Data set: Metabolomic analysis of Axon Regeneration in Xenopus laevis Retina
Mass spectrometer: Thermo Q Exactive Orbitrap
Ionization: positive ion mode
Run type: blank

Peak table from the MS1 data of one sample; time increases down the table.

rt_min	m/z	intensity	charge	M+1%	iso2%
6.03	144.985	2.7e5	-	-	-
6.03	238.165	1.8e5	-	-	-
6.03	144.987	1.3e5	-	-	-
6.03	83.064	1.2e5	-	-	-
6.03	244.190	6.8e4	-	-	-
6.03	186.112	6.3e4	-	-	-
6.03	221.138	5.9e4	-	-	-
6.03	235.137	5.6e4	-	-	-
6.06	208.154	5.1e5	-	-	-
6.06	236.222	9.2e4	-	-	-
6.06	188.128	7.4e4	-	-	-
6.06	146.081	6.2e4	-	-	-
6.06	186.149	5.9e4	-	-	-
6.06	103.076	5.8e4	-	-	-
6.06	196.169	5.3e4	-	-	-
6.06	308.279	5.0e4	-	-	-
6.06	216.196	4.7e4	-	-	-
6.06	176.143	4.5e4	-	-	-
6.06	101.060	4.4e4	-	-	-
6.06	76.104	4.1e4	-	-	-
6.08	192.175	2.9e5	-	-	-
6.08	138.091	1.4e5	-	-	-
6.08	152.107	1.3e5	-	-	-
6.08	420.331	1.2e5	-	-	-
6.08	134.096	1.0e5	-	-	-
6.08	250.165	9.2e4	-	-	-
6.08	206.138	7.4e4	-	-	-
6.08	248.185	4.2e4	-	-	-
6.08	149.079	3.9e4	-	-	-
6.10	178.159	5.0e5	1	16	-
6.10	158.096	3.9e5	-	-	-
6.10	144.081	1.5e5	-	-	-
6.10	249.169	8.7e4	-	-	-
6.10	172.152	7.0e4	-	-	-
6.10	264.180	5.7e4	-	-	-
6.10	280.175	5.2e4	-	-	-
6.10	200.164	5.2e4	-	-	-
6.10	213.152	5.1e4	-	-	-
6.10	89.071	4.9e4	-	-	-
6.10	181.163	4.7e4	-	-	-
6.10	114.066	4.3e4	-	-	-
6.12	206.190	2.0e5	-	-	-
6.12	200.996	1.3e5	-	-	-
6.12	279.087	1.1e5	-	-	-
6.12	333.299	5.3e4	-	-	-
6.14	154.123	3.5e5	-	-	-
6.14	220.206	3.1e5	-	-	-
6.14	148.112	1.0e5	-	-	-
6.14	166.115	5.0e4	-	-	-
6.14	254.160	5.0e4	-	-	-
6.14	208.191	4.5e4	-	-	-
6.14	196.126	4.3e4	-	-	-
6.16	157.142	6.9e4	-	-	-
6.16	193.178	5.3e4	-	-	-
6.16	125.100	5.3e4	-	-	-
6.16	82.042	4.8e4	-	-	-
6.16	198.149	4.4e4	-	-	-
6.16	272.185	4.2e4	-	-	-
6.16	175.133	4.0e4	-	-	-
6.16	184.133	3.7e4	-	-	-
6.18	266.196	2.5e5	-	-	-
6.18	74.103	8.2e4	-	-	-
6.18	113.071	4.5e4	-	-	-
6.18	365.345	4.3e4	-	-	-
6.18	280.248	4.0e4	-	-	-
6.19	182.154	5.4e4	-	-	-
6.19	159.100	4.7e4	-	-	-
6.19	155.126	4.6e4	-	-	-
6.21	337.146	1.0e6	1	22	-
6.21	199.001	3.3e5	-	-	-
6.21	200.023	1.8e5	-	-	-
6.21	353.145	9.9e4	-	-	-
6.21	279.566	8.7e4	-	-	-
6.21	388.254	8.1e4	-	-	-
6.21	301.162	7.2e4	-	-	-
6.21	231.120	6.0e4	-	-	-
6.21	132.003	6.0e4	-	-	-
6.21	279.236	6.0e4	-	-	-
6.21	205.993	5.7e4	-	-	-
6.21	183.162	5.2e4	-	-	-
6.21	290.166	4.8e4	-	-	-
6.21	159.149	4.8e4	-	-	-
6.21	218.139	3.9e4	-	-	-
6.21	342.269	3.7e4	-	-	-
6.23	242.053	3.9e4	-	-	-
6.23	232.049	3.7e4	-	-	-
6.27	74.080	8.7e4	-	-	-
6.27	74.104	4.9e4	-	-	-
6.27	234.221	3.7e4	-	-	-
6.28	74.104	7.9e4	-	-	-
6.28	241.184	3.8e4	-	-	-
6.28	96.058	3.4e4	-	-	-
6.28	89.071	3.2e4	-	-	-
6.30	220.169	5.1e4	-	-	-
6.30	272.222	4.5e4	-	-	-
6.30	213.152	3.1e4	-	-	-
6.32	74.098	3.5e5	-	-	-
6.32	74.099	1.5e5	-	-	-
6.32	106.040	4.0e4	-	-	-
6.37	279.085	9.9e4	-	-	-
